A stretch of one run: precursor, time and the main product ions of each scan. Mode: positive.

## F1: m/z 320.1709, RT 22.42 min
```
[100.0499,100]
[100.0981,5]
[106.9869,17]
[113.0704,29]
[125.0584,19]
[135.0827,8]
[152.8998,15]
[157.9219,6]
[160.9085,22]
[172.8571,19]
[173.0591,9]
[175.0228,4]
[185.0078,12]
[187.1183,5]
[198.9003,12]
[202.9245,4]
[229.0481,10]
[247.0094,7]
[257.8254,34]
[258.1207,5]
[263.1373,6]
[297.1321,5]
```

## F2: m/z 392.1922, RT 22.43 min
```
[100.0493,100]
[103.0488,29]
[103.0778,11]
[105.9049,15]
[106.0033,7]
[136.0602,87]
[136.1346,8]
[163.8622,6]
[219.0290,9]
[219.8843,5]
[225.0875,12]
[225.1128,10]
[232.8631,14]
[267.1765,8]
[279.2099,5]
[282.8711,10]
[286.2557,5]
[286.8476,27]
[300.8008,12]
[303.1495,6]
[335.9382,5]
[369.3450,6]
```

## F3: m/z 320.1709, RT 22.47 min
```
[100.0493,100]
[100.1124,8]
[100.9463,7]
[101.0481,27]
[108.9701,7]
[110.9711,31]
[112.9049,9]
[115.9450,4]
[125.0553,13]
[139.9890,19]
[141.9530,5]
[142.9160,28]
[146.0205,4]
[182.0251,12]
[198.9255,33]
[207.0786,9]
[210.9311,15]
[211.0114,8]
[235.1569,6]
[239.0965,25]
[243.0676,7]
[290.0357,4]
```

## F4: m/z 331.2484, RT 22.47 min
```
[100.0896,6]
[105.0688,100]
[106.0731,12]
[107.0839,11]
[108.0894,11]
[109.0679,12]
[109.1037,17]
[111.0418,5]
[111.0821,17]
[115.0511,15]
[115.1103,17]
[117.0680,25]
[120.0821,8]
[121.1076,5]
[122.1033,16]
[131.0861,18]
[133.1016,10]
[135.0771,13]
[136.9443,5]
[145.0915,13]
[155.0170,7]
[219.0011,17]
```

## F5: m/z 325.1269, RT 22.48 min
```
[108.0952,38]
[110.9070,9]
[117.0528,20]
[118.8540,14]
[120.9586,36]
[123.0453,40]
[125.0628,33]
[128.8727,32]
[138.9932,16]
[146.9302,10]
[152.9048,9]
[160.8918,100]
[162.1295,52]
[162.1803,11]
[176.8928,30]
[184.8992,17]
[184.9287,15]
[202.9030,13]
[202.9240,12]
[211.1570,20]
[216.2575,14]
[222.8747,27]
```

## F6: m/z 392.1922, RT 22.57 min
```
[100.0042,17]
[100.0466,100]
[100.1227,5]
[105.0701,22]
[109.1050,11]
[118.9180,35]
[125.0557,27]
[125.1208,5]
[136.0595,28]
[138.0883,36]
[140.0038,28]
[171.0408,11]
[202.9072,15]
[211.1095,30]
[216.9154,5]
[222.8782,22]
[243.0116,6]
[246.8817,12]
[247.2111,5]
[277.7578,12]
[313.2126,9]
[330.2598,7]
```

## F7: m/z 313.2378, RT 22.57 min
```
[101.0273,43]
[105.0657,100]
[109.1001,13]
[115.0549,54]
[117.0686,32]
[119.0804,82]
[119.1479,7]
[119.9925,9]
[128.0529,16]
[128.1144,7]
[136.8401,7]
[141.0643,18]
[141.1583,10]
[148.9253,8]
[152.0780,29]
[152.9026,59]
[166.0755,26]
[173.0611,20]
[184.9236,21]
[214.8581,7]
[228.9773,47]
[276.0045,7]
```

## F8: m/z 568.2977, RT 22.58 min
```
[100.0483,100]
[101.0466,24]
[117.0504,23]
[117.1082,4]
[121.8527,5]
[136.9306,4]
[147.0435,4]
[215.0619,23]
[223.0922,19]
[223.9885,6]
[268.8527,4]
[289.7742,4]
[333.0521,7]
[336.0178,11]
[370.7788,12]
[405.1195,9]
[451.1641,20]
[461.8867,4]
[481.1897,12]
[520.8466,5]
[529.5510,3]
[550.2632,14]
```

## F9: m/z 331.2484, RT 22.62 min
```
[105.0702,100]
[106.0746,6]
[107.0852,53]
[109.0654,6]
[109.1011,41]
[111.0798,14]
[117.0656,7]
[119.0855,50]
[121.1007,38]
[122.1041,16]
[129.0689,13]
[131.0848,11]
[133.0983,11]
[134.1052,7]
[135.1143,17]
[143.0827,10]
[147.1141,7]
[151.0705,7]
[171.1122,9]
[183.1045,9]
[199.0305,7]
[232.8754,6]
```

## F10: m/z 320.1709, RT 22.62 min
```
[100.0463,100]
[101.0510,93]
[120.9900,7]
[122.0905,60]
[123.1133,19]
[127.0331,54]
[127.0862,7]
[145.0601,11]
[153.9115,18]
[153.9552,6]
[157.9489,24]
[157.9833,14]
[163.1224,11]
[184.8884,7]
[198.9524,34]
[201.1488,6]
[214.8526,25]
[265.2791,5]
[268.2617,5]
[270.1192,26]
[288.8767,5]
```

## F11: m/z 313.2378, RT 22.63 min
```
[103.0550,5]
[105.0698,30]
[106.0774,9]
[111.0850,6]
[112.0885,4]
[121.0987,6]
[123.0742,20]
[123.1230,5]
[131.0833,11]
[134.1042,16]
[138.9581,12]
[140.9044,17]
[149.0777,6]
[150.9965,5]
[175.1127,11]
[180.8956,5]
[182.1922,7]
[183.9083,18]
[303.2411,100]
[303.3693,6]
```

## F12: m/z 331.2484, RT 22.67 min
```
[101.0941,5]
[103.0539,16]
[105.0704,100]
[106.0765,26]
[107.0861,98]
[109.1020,65]
[110.1061,7]
[111.0811,29]
[117.0690,39]
[119.0843,28]
[120.0948,6]
[121.0992,53]
[125.0926,7]
[129.0683,18]
[131.0860,31]
[133.1026,19]
[135.1176,22]
[143.0880,29]
[145.0975,14]
[146.1002,7]
[157.0960,7]
[210.8567,9]
```

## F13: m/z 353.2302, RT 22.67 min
```
[101.0212,25]
[107.0360,100]
[119.0854,35]
[125.0514,72]
[127.0369,29]
[131.0861,43]
[137.0253,25]
[137.0463,21]
[137.0980,26]
[152.0645,31]
[167.0641,21]
[168.0687,51]
[169.0753,25]
[175.1087,32]
[192.8832,26]
[193.0813,26]
[202.9012,22]
[205.0767,27]
[207.0849,84]
[219.0887,38]
[235.1155,31]
[260.1207,57]
```

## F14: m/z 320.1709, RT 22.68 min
```
[100.0441,100]
[105.9625,9]
[119.0491,22]
[119.0905,18]
[120.9535,20]
[125.0556,14]
[152.0573,30]
[156.9844,7]
[159.8935,9]
[160.9164,15]
[177.0272,14]
[191.1141,3]
[207.9718,5]
[220.9153,23]
[229.0565,11]
[230.1103,3]
[278.8672,7]
[287.2817,3]
```

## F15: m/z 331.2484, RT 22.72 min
```
[105.0695,100]
[107.0858,99]
[109.1005,63]
[115.0565,13]
[116.0581,9]
[117.0689,21]
[118.0729,8]
[119.0854,44]
[121.0632,20]
[121.1035,34]
[122.1071,8]
[128.0603,10]
[129.0754,20]
[131.0866,28]
[133.1009,22]
[135.1217,9]
[137.0937,9]
[144.0954,11]
[145.1036,14]
[147.1176,16]
[148.1236,9]
[281.9189,8]
```

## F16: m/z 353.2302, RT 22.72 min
```
[107.0838,34]
[129.0445,39]
[137.0526,32]
[141.0493,34]
[153.0800,35]
[154.1321,41]
[159.0520,31]
[165.0737,38]
[167.0721,100]
[168.0665,31]
[181.0845,84]
[185.0728,61]
[191.0809,50]
[191.1273,63]
[194.0847,48]
[197.0706,58]
[207.0936,65]
[211.0989,39]
[233.1087,40]
[239.1428,32]
[264.0551,30]
[301.1823,35]
```

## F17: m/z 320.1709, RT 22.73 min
```
[100.0459,100]
[112.0728,8]
[114.9517,15]
[125.0612,44]
[130.9219,38]
[130.9906,4]
[132.0513,4]
[133.1052,17]
[133.9976,61]
[134.0322,19]
[134.1714,6]
[144.9255,18]
[153.0511,30]
[155.0793,5]
[173.9189,6]
[179.1133,36]
[198.9270,9]
[201.7681,4]
[204.2409,4]
[227.1859,21]
[299.3713,4]
[316.3244,5]
```

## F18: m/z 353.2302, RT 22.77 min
```
[114.9981,60]
[128.0585,45]
[129.0456,52]
[141.0424,52]
[155.0682,52]
[161.0083,74]
[165.1007,67]
[166.0725,57]
[167.0661,50]
[167.0933,49]
[169.0813,52]
[181.0737,54]
[183.0652,44]
[202.9081,100]
[205.0798,77]
[206.1183,55]
[209.0666,44]
[211.0982,60]
[219.1006,67]
[223.1226,66]
[227.0859,44]
[236.1161,47]
```

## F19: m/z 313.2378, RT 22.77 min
```
[105.0680,100]
[106.0705,36]
[107.0521,32]
[107.0851,23]
[109.0996,52]
[112.9035,43]
[115.0466,36]
[117.0726,38]
[118.0763,46]
[119.0826,98]
[129.0799,50]
[132.0929,22]
[135.0010,23]
[140.9535,12]
[142.9669,51]
[150.9099,18]
[150.9452,10]
[168.9268,7]
[207.8601,16]
[214.9127,9]
[259.1334,9]
[274.8503,15]
```

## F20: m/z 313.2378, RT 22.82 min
```
[104.0573,40]
[105.0670,28]
[107.0264,11]
[107.0832,100]
[108.0913,11]
[109.0988,43]
[110.0684,41]
[110.0923,16]
[113.0599,12]
[119.0819,46]
[121.1028,85]
[124.1122,11]
[130.0814,15]
[136.1135,12]
[138.9619,35]
[143.0850,11]
[199.0898,12]
[202.9108,14]
[214.8533,18]
[227.8706,18]
[280.8211,11]
[310.1499,9]
```

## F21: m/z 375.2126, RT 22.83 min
```
[107.0811,82]
[121.0991,55]
[129.0260,57]
[145.0192,100]
[167.0542,55]
[173.0572,63]
[181.0851,53]
[185.0550,37]
[194.0174,32]
[209.0871,69]
[211.0827,39]
[219.0976,65]
[221.0934,65]
[226.9279,45]
[228.0986,41]
[231.1002,54]
[251.1186,51]
[257.1108,52]
[259.1168,53]
[271.1207,39]
[293.0997,30]
[301.1626,38]
```

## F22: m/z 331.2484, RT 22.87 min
```
[103.0559,8]
[105.0698,100]
[106.0748,10]
[107.0861,98]
[108.0873,8]
[109.0653,16]
[109.1032,48]
[111.0804,12]
[111.1075,7]
[117.0709,28]
[119.0851,37]
[121.1014,61]
[122.1110,9]
[123.0805,11]
[129.0674,14]
[131.0874,22]
[133.1027,16]
[135.0777,6]
[142.0772,9]
[143.0833,12]
[145.1020,16]
[159.1133,16]
```

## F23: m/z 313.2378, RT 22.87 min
```
[105.0661,56]
[107.0796,39]
[109.1002,100]
[109.1391,16]
[111.0800,49]
[117.0665,32]
[119.0828,43]
[123.0800,20]
[129.0622,22]
[131.0792,16]
[133.0940,35]
[134.8904,13]
[135.0747,15]
[135.1191,48]
[136.9392,15]
[141.0631,13]
[142.0379,41]
[143.0913,16]
[145.1011,21]
[149.1098,19]
[191.0611,25]
[234.9283,24]
```

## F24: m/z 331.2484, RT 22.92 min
```
[100.0812,6]
[105.0695,53]
[107.0855,100]
[108.0865,6]
[109.0673,13]
[109.1009,38]
[110.1037,15]
[111.0794,6]
[117.0676,29]
[119.0860,31]
[121.1009,36]
[123.0797,9]
[125.0975,10]
[129.0746,7]
[131.0839,12]
[133.1027,18]
[135.0765,9]
[135.1154,18]
[137.0921,5]
[143.0837,15]
[145.0961,18]
[149.0987,6]
```

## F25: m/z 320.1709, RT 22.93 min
```
[100.0117,8]
[100.0473,100]
[102.0909,5]
[109.0606,13]
[111.0847,4]
[113.0208,15]
[114.9795,12]
[125.0630,40]
[133.1522,4]
[136.9180,17]
[143.0819,6]
[150.9058,17]
[150.9575,7]
[169.0884,15]
[186.9155,4]
[202.9060,67]
[209.0457,5]
[215.8596,13]
[227.0313,12]
[231.1013,5]
[250.1547,7]
[292.1460,4]
```

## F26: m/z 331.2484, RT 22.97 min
```
[105.0693,100]
[106.0728,8]
[107.0863,55]
[108.0876,12]
[109.0632,18]
[109.0999,41]
[112.0797,7]
[117.0706,14]
[119.0858,47]
[121.0995,66]
[129.0690,9]
[131.0836,35]
[133.0960,18]
[134.0999,17]
[135.1130,61]
[143.0818,9]
[147.1163,19]
[156.0874,9]
[157.8843,12]
[171.1140,8]
[185.0916,7]
[262.8501,10]
```

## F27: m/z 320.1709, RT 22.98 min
```
[100.0495,100]
[122.9398,6]
[125.0625,12]
[152.9023,6]
[155.0882,53]
[158.0749,37]
[158.1131,9]
[168.9122,4]
[177.0505,9]
[177.1815,3]
[180.8926,8]
[181.1010,6]
[189.8905,5]
[202.8976,5]
[206.9500,4]
[216.0639,5]
[227.8859,4]
[234.8771,50]
[234.9638,6]
[235.0692,6]
[274.8469,12]
[307.0379,10]
```

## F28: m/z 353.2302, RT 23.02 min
```
[107.0839,51]
[109.0463,76]
[115.0517,36]
[119.0813,45]
[132.9161,40]
[140.0293,56]
[153.0509,100]
[164.9506,34]
[174.1030,45]
[183.1045,51]
[186.0896,55]
[202.9051,58]
[211.0939,45]
[217.0723,42]
[220.9131,35]
[221.1012,69]
[223.1257,86]
[227.0878,36]
[233.1004,51]
[235.1179,47]
[257.1091,33]
[289.1632,34]
```

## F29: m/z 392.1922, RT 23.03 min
```
[100.0441,100]
[100.0947,6]
[107.0153,24]
[107.0858,17]
[113.0603,20]
[113.0987,7]
[120.9555,4]
[121.1004,17]
[132.9734,14]
[136.0534,17]
[179.0698,5]
[192.0451,24]
[197.8616,23]
[200.7616,4]
[201.0315,16]
[201.0627,6]
[202.9679,21]
[223.9344,8]
[241.0625,8]
[272.8378,4]
[282.7142,4]
[282.8801,9]
```

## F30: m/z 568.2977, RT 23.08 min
```
[100.0449,100]
[101.0474,39]
[102.0492,16]
[111.0412,20]
[131.0660,26]
[140.0287,40]
[140.0658,11]
[144.0680,7]
[163.0760,54]
[163.1432,25]
[183.0687,25]
[185.0723,36]
[185.2016,14]
[199.9616,14]
[217.0830,11]
[276.1735,27]
[301.0374,6]
[312.9832,8]
[366.1121,12]
[427.2612,18]
[434.1343,30]
[499.5580,8]
```

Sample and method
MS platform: 6530 QTOF
Run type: blank
Title: sildenafil 5 species in vitro 4 hours data.
